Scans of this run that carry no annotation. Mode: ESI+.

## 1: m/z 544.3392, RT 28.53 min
|Mass|int|
|---|---|
|184.115|100|
|526.204|10|
|123.122|6|
|485.479|6|
|86.090|4|
|383.257|4|
|432.158|4|
|511.234|4|
|509.438|4|
|299.293|3|

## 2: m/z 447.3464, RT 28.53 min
|Mass|int|
|---|---|
|149.001|100|
|280.004|68|
|149.988|50|
|294.360|42|
|279.079|40|
|56.996|31|
|70.893|20|
|84.998|16|
|90.984|14|
|361.270|12|
|362.068|11|
|166.919|11|
|89.052|10|
|99.012|10|
|413.163|9|
|87.060|9|
|360.960|9|
|199.066|9|
|225.047|8|
|133.043|8|
|170.993|7|
|168.005|7|

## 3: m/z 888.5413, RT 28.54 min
|Mass|int|
|---|---|
|283.972|100|
|184.018|96|
|267.926|92|
|605.597|60|
|86.029|39|
|705.646|19|
|628.567|17|
|322.018|15|
|506.364|9|
|604.239|9|
|104.127|8|
|604.568|8|
|518.272|8|
|553.212|8|
|249.137|7|
|483.160|7|
|81.107|7|
|109.136|7|
|342.217|7|
|268.821|6|
|304.149|6|
|295.063|6|

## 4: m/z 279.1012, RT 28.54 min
|Mass|int|
|---|---|
|148.997|100|
|57.022|14|
|170.064|11|
|108.989|8|
|184.990|7|
|86.949|3|

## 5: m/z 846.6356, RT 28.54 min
|Mass|int|
|---|---|
|184.069|100|
|787.552|22|
|663.558|13|
|86.020|9|
|146.938|6|
|125.025|4|
|641.624|3|

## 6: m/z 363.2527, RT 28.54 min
|Mass|int|
|---|---|
|148.928|100|
|56.926|41|
|250.915|18|
|81.047|4|
|95.117|4|

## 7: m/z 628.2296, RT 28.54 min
|Mass|int|
|---|---|
|241.099|100|
|610.605|96|
|227.036|90|
|239.076|84|
|225.096|83|
|223.032|77|
|297.153|73|
|240.067|64|
|301.029|62|
|516.469|59|
|572.454|54|
|221.099|53|
|299.052|51|
|264.283|49|
|226.048|43|
|371.108|42|
|242.007|34|
|295.177|33|
|229.086|32|
|222.060|31|
|167.040|31|
|373.199|28|

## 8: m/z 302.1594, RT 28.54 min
|Mass|int|
|---|---|
|98.984|100|
|102.090|17|
|213.075|14|
|202.113|9|
|162.841|8|
|56.910|7|
|123.135|7|
|284.197|7|
|105.080|6|
|85.014|6|
|93.044|6|
|71.008|5|
|95.096|5|
|54.965|4|
|141.062|4|
|67.000|4|
|109.038|4|
|121.033|4|
|267.172|3|
|69.026|3|

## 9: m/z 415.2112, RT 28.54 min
|Mass|int|
|---|---|
|119.047|100|
|120.089|64|
|345.918|15|
|128.991|7|
|90.995|7|
|72.998|7|
|345.046|6|
|71.026|5|
|216.103|5|
|151.102|4|
|74.035|4|

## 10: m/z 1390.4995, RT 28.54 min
|Mass|int|
|---|---|
|698.946|100|
|589.816|63|
|504.792|50|
|675.965|39|
|617.074|35|
|588.999|27|
|622.106|27|
|677.874|26|
|674.202|24|
|648.597|23|
|427.864|23|
|758.080|22|
|587.961|21|
|1059.584|21|
|726.970|21|
|787.176|20|
|725.842|20|
|549.779|20|
|634.922|19|
|558.893|18|
|606.595|18|
|532.679|18|

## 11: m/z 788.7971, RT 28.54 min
|Mass|int|
|---|---|
|183.894|100|
|524.416|9|
|504.402|4|
|506.415|4|
|605.625|4|

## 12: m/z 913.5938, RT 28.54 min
|Mass|int|
|---|---|
|631.330|100|
|684.619|31|
|184.134|25|
|448.294|18|
|867.570|15|
|104.097|12|
|308.124|10|
|730.646|7|
|631.926|6|
|612.517|6|
|258.132|6|
|336.221|6|
|86.110|5|
|285.886|5|
|684.284|4|
|460.351|4|
|685.140|3|
|435.016|3|
|565.458|3|
|402.205|3|
|572.073|3|
|256.108|3|

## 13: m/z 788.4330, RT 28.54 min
|Mass|int|
|---|---|
|86.929|100|
|87.992|61|
|524.447|21|
|104.888|15|
|605.651|11|
|504.389|10|
|506.399|10|
|185.865|8|

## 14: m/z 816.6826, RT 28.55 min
|Mass|int|
|---|---|
|184.105|100|
|185.035|25|
|186.013|11|
|86.098|5|

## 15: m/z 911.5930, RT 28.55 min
|Mass|int|
|---|---|
|283.974|100|
|628.754|52|
|610.629|51|
|183.966|22|
|445.103|21|
|104.067|15|
|798.593|14|
|865.986|13|
|301.023|12|
|266.979|12|
|86.054|10|
|443.993|10|
|231.856|10|
|267.963|9|
|390.454|9|
|350.770|9|
|875.561|8|
|628.363|8|
|305.776|8|
|626.318|8|
|646.779|8|
|639.512|8|

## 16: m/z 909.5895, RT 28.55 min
|Mass|int|
|---|---|
|184.062|100|
|283.945|63|
|104.083|31|
|873.605|25|
|281.969|20|
|891.513|19|
|644.512|17|
|262.317|12|
|765.433|12|
|814.459|11|
|668.435|11|
|626.411|11|
|306.140|9|
|485.360|9|
|530.271|8|
|301.283|8|
|510.173|8|
|606.569|7|
|280.958|7|
|241.991|7|
|299.032|7|
|575.505|7|

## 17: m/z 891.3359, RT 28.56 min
|Mass|int|
|---|---|
|314.306|100|
|184.100|52|
|874.344|16|
|185.126|7|

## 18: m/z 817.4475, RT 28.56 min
|Mass|int|
|---|---|
|184.079|100|
|185.036|22|
|186.088|15|
|86.074|5|

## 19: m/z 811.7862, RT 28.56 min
|Mass|int|
|---|---|
|183.780|100|
|183.103|16|
|262.280|7|
|99.910|6|
|610.686|5|
|793.748|4|
|97.969|4|
|99.131|3|

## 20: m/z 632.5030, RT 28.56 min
|Mass|int|
|---|---|
|337.232|100|
|280.118|47|
|336.231|42|
|599.445|33|
|339.307|32|
|335.249|32|
|313.199|25|
|184.149|24|
|279.198|20|
|281.057|15|
|132.983|13|
|392.236|13|
|80.944|12|
|89.029|11|
|95.049|9|
|263.252|9|
|393.203|8|
|426.733|7|
|449.122|7|
|291.153|7|
|69.062|7|
|85.046|7|

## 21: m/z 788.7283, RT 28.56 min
|Mass|int|
|---|---|
|183.910|100|
|788.735|44|
|87.115|24|
|87.998|18|
|524.410|7|
|605.665|3|

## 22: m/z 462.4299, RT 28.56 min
|Mass|int|
|---|---|
|359.000|100|
|333.292|67|
|429.053|31|
|95.096|20|
|90.992|17|
|340.982|15|
|389.332|13|
|148.926|12|
|167.022|10|
|73.013|7|
|239.242|6|
|224.993|6|
|445.110|6|
|151.151|6|
|325.105|4|
|222.999|4|
|343.078|3|

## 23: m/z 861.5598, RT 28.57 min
|Mass|int|
|---|---|
|184.080|100|
|577.378|88|
|605.439|75|
|678.621|43|
|86.072|11|
|802.583|11|
|185.191|9|
|257.882|8|
|146.917|7|
|578.470|7|
|833.630|6|
|285.038|6|
|677.445|6|
|614.737|6|
|394.481|5|
|546.346|5|
|815.655|5|
|315.336|4|
|265.265|4|
|614.176|4|
|464.379|4|
|478.406|4|

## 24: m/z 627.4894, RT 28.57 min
|Mass|int|
|---|---|
|610.702|100|
|241.110|48|
|227.042|38|
|223.076|30|
|224.966|30|
|239.155|29|
|297.136|29|
|264.221|27|
|301.051|25|
|516.408|24|
|299.130|23|
|221.177|20|
|240.164|19|
|572.489|18|
|371.090|16|
|225.963|15|
|242.079|14|
|149.066|14|
|222.175|13|
|262.234|13|
|229.043|12|
|295.104|12|

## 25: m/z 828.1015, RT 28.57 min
|Mass|int|
|---|---|
|184.107|100|
|646.435|18|
|86.052|17|
|506.448|17|
|633.176|11|
|644.232|9|
|509.930|9|
|573.289|8|
|167.209|8|
|310.695|7|
|104.093|7|
|820.262|6|
|582.295|6|
|770.665|6|
|637.473|5|
|525.935|5|
|629.404|5|
|259.159|5|
|361.075|5|
|449.235|5|
|385.108|4|
|406.865|4|

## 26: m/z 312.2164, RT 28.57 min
|Mass|int|
|---|---|
|240.100|100|
|222.073|59|
|56.964|57|
|239.061|47|
|249.072|38|
|221.071|37|
|225.070|27|
|72.981|21|
|81.101|19|
|225.915|18|
|69.083|17|
|83.014|17|
|266.949|16|
|90.998|15|
|121.093|14|
|95.128|12|
|147.035|12|
|226.221|12|
|277.104|10|
|231.119|10|
|149.094|10|
|137.075|9|

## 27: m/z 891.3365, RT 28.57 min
|Mass|int|
|---|---|
|315.308|100|
|314.304|64|
|875.398|28|
|184.008|19|

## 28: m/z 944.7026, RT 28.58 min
|Mass|int|
|---|---|
|262.206|100|
|184.070|86|
|264.187|53|
|602.612|36|
|280.252|24|
|584.565|17|
|250.165|14|
|104.084|14|
|586.748|12|
|185.155|12|
|282.267|12|
|572.673|11|
|926.848|10|
|186.057|7|
|603.086|5|
|184.843|5|
|572.357|3|
|105.075|3|

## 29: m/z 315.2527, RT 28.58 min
|Mass|int|
|---|---|
|203.090|100|
|139.079|90|
|121.096|50|
|91.031|45|
|56.981|42|
|55.036|36|
|226.078|36|
|81.009|34|
|149.064|33|
|315.250|32|
|185.094|30|
|92.033|24|
|69.004|23|
|93.051|17|
|224.956|16|
|111.078|15|
|95.117|11|
|123.105|11|
|159.054|11|
|227.085|10|
|55.987|10|
|149.933|9|

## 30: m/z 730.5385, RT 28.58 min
|Mass|int|
|---|---|
|338.292|100|
|337.316|68|
|339.295|65|
|184.085|53|
|393.314|24|
|394.280|19|
|392.362|16|
|81.056|10|
|95.092|10|
|589.628|10|
|295.300|9|
|97.079|7|
|308.381|6|
|109.099|5|
|83.057|5|
|69.013|5|
|185.148|4|
|66.971|4|
|121.059|4|
|294.276|4|
|96.131|3|
|309.341|3|

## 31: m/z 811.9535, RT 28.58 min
|Mass|int|
|---|---|
|183.883|100|
|184.199|50|
|86.927|39|
|125.866|7|
|262.297|6|
|610.667|4|
|793.774|4|

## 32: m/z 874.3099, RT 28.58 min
|Mass|int|
|---|---|
|315.312|100|
|316.304|88|
|314.344|31|
|184.097|5|

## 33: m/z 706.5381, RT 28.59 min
|Mass|int|
|---|---|
|184.032|100|
|184.963|19|
|186.093|6|
|86.087|4|

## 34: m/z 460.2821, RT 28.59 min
|Mass|int|
|---|---|
|159.045|100|
|383.362|98|
|238.946|40|
|225.031|38|
|300.077|33|
|148.953|31|
|225.962|29|
|166.958|26|
|240.096|26|
|149.988|21|
|222.098|19|
|221.110|16|
|404.318|16|
|299.026|15|
|168.051|14|
|56.943|13|
|382.340|13|
|296.141|11|
|91.058|10|
|245.973|9|
|215.997|9|
|337.360|8|

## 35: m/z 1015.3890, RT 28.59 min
|Mass|int|
|---|---|
|142.075|100|
|707.154|18|
|647.979|17|
|892.272|16|
|87.909|15|
|141.081|14|
|772.011|11|
|650.788|11|
|774.953|10|
|311.098|10|
|344.029|9|
|192.893|9|
|356.945|9|
|737.508|9|
|604.956|9|
|172.886|8|
|650.339|8|
|398.727|8|
|701.212|8|
|458.822|7|
|559.810|7|
|575.614|7|

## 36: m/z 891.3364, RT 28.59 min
|Mass|int|
|---|---|
|316.321|100|
|876.388|36|
|314.328|35|
|283.964|12|
|183.994|6|
|875.510|5|

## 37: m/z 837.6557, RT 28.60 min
|Mass|int|
|---|---|
|184.150|100|
|185.017|16|
|654.634|14|
|86.114|9|
|146.976|9|
|778.629|8|
|632.593|6|

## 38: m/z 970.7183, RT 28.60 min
|Mass|int|
|---|---|
|264.293|100|
|183.983|85|
|628.633|26|
|185.079|25|
|787.602|19|
|252.207|16|
|809.522|7|
|598.673|6|
|282.324|6|
|610.504|5|
|610.994|4|
|586.970|4|
|896.467|4|
|352.875|4|
|616.692|4|
|263.905|4|
|787.950|4|
|120.918|3|
|878.474|3|
|394.942|3|
|322.399|3|
|952.796|3|

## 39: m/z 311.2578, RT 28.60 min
|Mass|int|
|---|---|
|239.117|100|
|221.036|91|
|311.254|51|
|224.993|40|
|57.014|29|
|73.044|25|
|90.980|23|
|97.128|21|
|69.026|19|
|81.060|19|
|83.001|17|
|121.047|15|
|95.051|13|
|135.153|13|
|67.021|13|
|54.983|10|
|71.056|9|
|111.110|8|
|93.010|7|
|149.000|6|
|85.037|6|
|163.134|5|

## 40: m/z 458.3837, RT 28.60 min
|Mass|int|
|---|---|
|127.108|100|
|181.041|49|
|308.255|44|
|203.055|44|
|109.131|24|
|199.124|15|
|184.890|11|
|153.125|10|
|311.226|9|
|88.076|8|
|402.149|8|
|139.105|6|
|113.039|5|
|441.326|5|
|121.041|5|
|401.013|5|
|175.071|4|
|315.374|4|
|283.321|4|
|290.174|4|
|346.345|4|
|416.068|4|

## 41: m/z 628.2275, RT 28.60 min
|Mass|int|
|---|---|
|341.316|100|
|242.027|63|
|227.001|54|
|241.125|46|
|240.058|45|
|296.976|45|
|611.675|42|
|223.076|41|
|225.166|38|
|224.016|34|
|95.078|33|
|221.047|32|
|228.075|31|
|222.033|29|
|298.138|28|
|81.035|28|
|226.086|27|
|301.075|26|
|229.009|25|
|296.110|23|
|93.113|22|
|85.093|21|

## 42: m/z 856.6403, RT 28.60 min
|Mass|int|
|---|---|
|184.034|100|
|673.606|18|
|86.087|10|
|797.605|6|
|146.991|4|
|651.604|3|

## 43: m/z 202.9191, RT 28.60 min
|Mass|int|
|---|---|
|161.071|100|
|133.148|29|
|174.969|27|
|147.035|21|
|118.983|19|
|105.131|18|
|121.121|17|
|143.048|16|
|185.098|16|
|93.063|13|
|157.047|12|
|69.043|10|
|54.894|9|
|115.968|9|
|94.994|9|
|82.984|8|
|141.996|7|
|170.009|7|
|81.113|7|
|159.028|6|
|107.025|6|
|131.079|6|

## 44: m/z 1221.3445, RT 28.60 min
|Mass|int|
|---|---|
|355.141|100|
|358.968|61|
|285.077|47|
|356.057|44|
|299.212|44|
|356.966|21|
|360.970|17|
|184.073|17|
|428.999|16|
|287.056|16|
|148.969|15|
|224.981|14|
|286.003|13|
|301.099|13|
|359.915|11|
|345.006|11|
|300.126|10|
|357.298|10|
|341.002|8|
|430.205|8|
|221.042|7|
|341.904|7|

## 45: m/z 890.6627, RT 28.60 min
|Mass|int|
|---|---|
|315.311|100|
|314.352|65|
|875.436|24|
|184.049|10|

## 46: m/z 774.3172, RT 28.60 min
|Mass|int|
|---|---|
|184.048|100|
|652.576|12|
|593.588|10|
|385.309|10|
|510.906|9|
|315.372|8|
|316.281|8|
|468.867|8|
|146.937|6|
|717.549|6|
|716.063|6|
|543.061|6|
|185.033|5|
|426.802|5|
|514.920|5|
|384.685|5|
|606.033|4|
|578.949|4|
|571.549|3|

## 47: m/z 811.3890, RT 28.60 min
|Mass|int|
|---|---|
|183.908|100|
|87.934|17|
|126.123|10|
|127.172|4|
|610.644|3|

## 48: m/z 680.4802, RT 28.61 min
|Mass|int|
|---|---|
|264.300|100|
|558.548|32|
|609.349|15|
|236.284|14|
|553.286|13|
|552.334|10|
|184.067|10|
|665.495|9|
|497.206|8|
|496.317|8|
|608.391|7|
|553.763|6|
|312.266|5|
|264.945|4|
|609.833|3|
|665.814|3|
|239.108|3|
|224.962|3|

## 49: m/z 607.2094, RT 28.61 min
|Mass|int|
|---|---|
|496.292|100|
|552.359|51|
|225.046|39|
|239.072|34|
|495.309|31|
|440.144|28|
|221.081|23|
|239.994|23|
|226.100|18|
|222.096|15|
|300.076|15|
|299.022|13|
|149.026|12|
|295.087|10|
|167.064|10|
|72.962|7|
|439.366|6|
|296.152|6|
|184.028|6|
|90.977|5|
|438.973|5|
|150.029|5|

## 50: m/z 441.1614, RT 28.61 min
|Mass|int|
|---|---|
|99.048|100|
|352.110|40|
|385.160|25|
|381.318|14|
|329.166|14|
|158.964|11|
|181.029|10|
|384.268|10|
|199.090|8|
|328.141|6|
|356.739|5|
|265.218|5|
|95.053|5|
|109.062|5|
|152.979|5|
|341.303|5|
|56.933|5|
|149.081|4|
|135.087|3|
|83.070|3|
|97.062|3|

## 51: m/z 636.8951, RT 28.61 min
|Mass|int|
|---|---|
|601.579|100|
|339.334|62|
|337.283|55|
|95.120|9|
|81.049|8|
|109.097|7|
|265.251|7|
|263.255|6|
|135.100|5|
|121.107|5|
|83.030|4|
|67.037|4|
|123.096|4|
|69.040|3|
|245.207|3|

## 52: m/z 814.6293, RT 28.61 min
|Mass|int|
|---|---|
|184.002|100|
|185.895|8|
|524.432|6|
|530.422|3|
|506.441|3|

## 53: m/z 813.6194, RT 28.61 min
|Mass|int|
|---|---|
|184.050|100|
|185.016|77|
|185.986|26|

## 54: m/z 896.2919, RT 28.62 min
|Mass|int|
|---|---|
|183.988|100|
|86.090|55|
|761.661|51|
|612.074|41|
|540.518|40|
|104.052|37|
|373.240|37|
|563.474|36|
|837.543|32|
|552.835|29|
|555.737|28|
|454.095|26|
|620.872|24|
|567.587|23|
|357.194|23|
|713.699|23|
|760.564|23|
|556.744|22|
|784.436|20|
|472.810|20|
|819.451|20|
|777.726|20|

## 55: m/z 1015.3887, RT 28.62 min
|Mass|int|
|---|---|
|142.149|100|
|143.137|40|
|646.084|35|
|932.308|18|
|903.224|18|
|956.393|17|
|644.218|16|
|946.262|14|
|974.391|13|
|623.035|13|
|365.262|13|
|622.408|12|
|178.058|12|
|474.939|12|
|663.620|11|
|564.050|11|
|336.277|10|
|560.330|9|
|661.866|9|
|882.560|9|
|204.879|9|
|325.373|8|

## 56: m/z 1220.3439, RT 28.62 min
|Mass|int|
|---|---|
|355.083|100|
|299.075|41|
|359.135|37|
|285.031|36|
|358.800|34|
|184.099|24|
|167.049|18|
|225.140|15|
|429.040|14|
|149.017|9|
|298.677|9|
|340.946|9|
|268.983|8|
|281.126|8|
|344.851|8|
|239.106|8|
|223.155|7|
|371.250|5|
|358.444|5|
|414.865|4|
|354.702|4|
|370.874|4|

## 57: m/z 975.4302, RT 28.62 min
|Mass|int|
|---|---|
|102.088|100|
|691.314|14|
|85.107|14|
|538.646|7|
|916.269|6|
|634.100|6|
|795.998|5|
|580.622|5|
|883.411|5|
|844.710|5|
|916.695|5|
|911.396|4|
|689.668|4|
|874.072|4|
|695.756|4|
|201.016|3|
|280.149|3|
|314.386|3|
|184.117|3|
|290.710|3|
|773.239|3|
|523.459|3|

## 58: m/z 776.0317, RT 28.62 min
|Mass|int|
|---|---|
|184.114|100|
|510.871|67|
|316.275|51|
|315.176|45|
|716.080|43|
|579.023|42|
|542.903|37|
|514.815|33|
|384.741|33|
|426.791|31|
|468.892|29|
|606.005|23|
|483.777|17|
|552.914|16|
|400.782|14|
|399.792|14|
|592.445|13|
|356.902|13|
|591.778|12|
|651.553|11|
|185.025|9|
|526.858|9|

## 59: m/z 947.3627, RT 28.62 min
|Mass|int|
|---|---|
|184.007|100|
|617.547|31|
|357.149|30|
|125.097|29|
|247.146|29|
|508.322|29|
|490.163|27|
|804.577|26|
|887.949|26|
|802.248|25|
|472.396|24|
|329.869|23|
|567.134|21|
|862.839|19|
|874.531|18|
|133.104|17|
|821.667|17|
|355.074|16|
|577.859|16|
|199.076|16|
|574.615|15|
|603.900|15|

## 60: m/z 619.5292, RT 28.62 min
|Mass|int|
|---|---|
|602.538|100|
|528.560|38|
|546.465|30|
|340.390|16|
|95.110|16|
|81.111|13|
|83.045|12|
|339.297|10|
|97.091|10|
|264.268|9|
|338.291|9|
|123.064|9|
|109.087|9|
|69.015|8|
|263.174|6|
|496.808|6|
|603.065|6|
|337.211|6|
|149.125|6|
|454.741|6|
|135.049|6|
|66.981|6|

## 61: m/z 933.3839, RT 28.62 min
|Mass|int|
|---|---|
|314.363|100|
|305.909|97|
|874.328|24|
|104.055|23|
|146.903|10|
|306.373|9|
|756.443|8|
|874.736|7|
|506.489|7|
|558.478|7|
|184.009|6|
|205.893|6|
|326.223|6|
|735.339|6|
|601.489|6|
|815.839|6|
|314.770|5|
|489.339|4|
|487.273|4|
|669.535|4|
|424.123|4|
|391.080|4|

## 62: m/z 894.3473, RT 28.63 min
|Mass|int|
|---|---|
|316.174|100|
|317.068|55|
|877.334|26|
|184.097|21|
|314.291|13|
|284.160|13|
|315.034|12|
|876.572|11|
|266.939|8|
|817.773|8|
|268.146|7|
|804.624|7|
|354.998|6|
|818.400|6|
|770.617|5|
|809.707|5|
|325.251|5|
|835.317|5|
|147.124|5|
|632.327|5|
|74.041|4|
|559.044|4|

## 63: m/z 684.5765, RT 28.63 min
|Mass|int|
|---|---|
|537.536|100|
|425.404|59|
|411.426|54|
|355.028|15|
|569.540|14|
|94.995|13|
|439.389|13|
|66.932|11|
|429.047|11|
|239.191|11|
|265.257|10|
|359.039|9|
|85.015|8|
|183.963|7|
|225.190|7|
|266.187|7|
|97.020|6|
|123.134|6|
|397.273|6|
|138.985|5|
|298.935|5|
|264.095|5|

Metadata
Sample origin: Homo sapiens
Instrument: Orbitrap Eclipse
Method: MS/MS in quadrupole linear ion trap
Material: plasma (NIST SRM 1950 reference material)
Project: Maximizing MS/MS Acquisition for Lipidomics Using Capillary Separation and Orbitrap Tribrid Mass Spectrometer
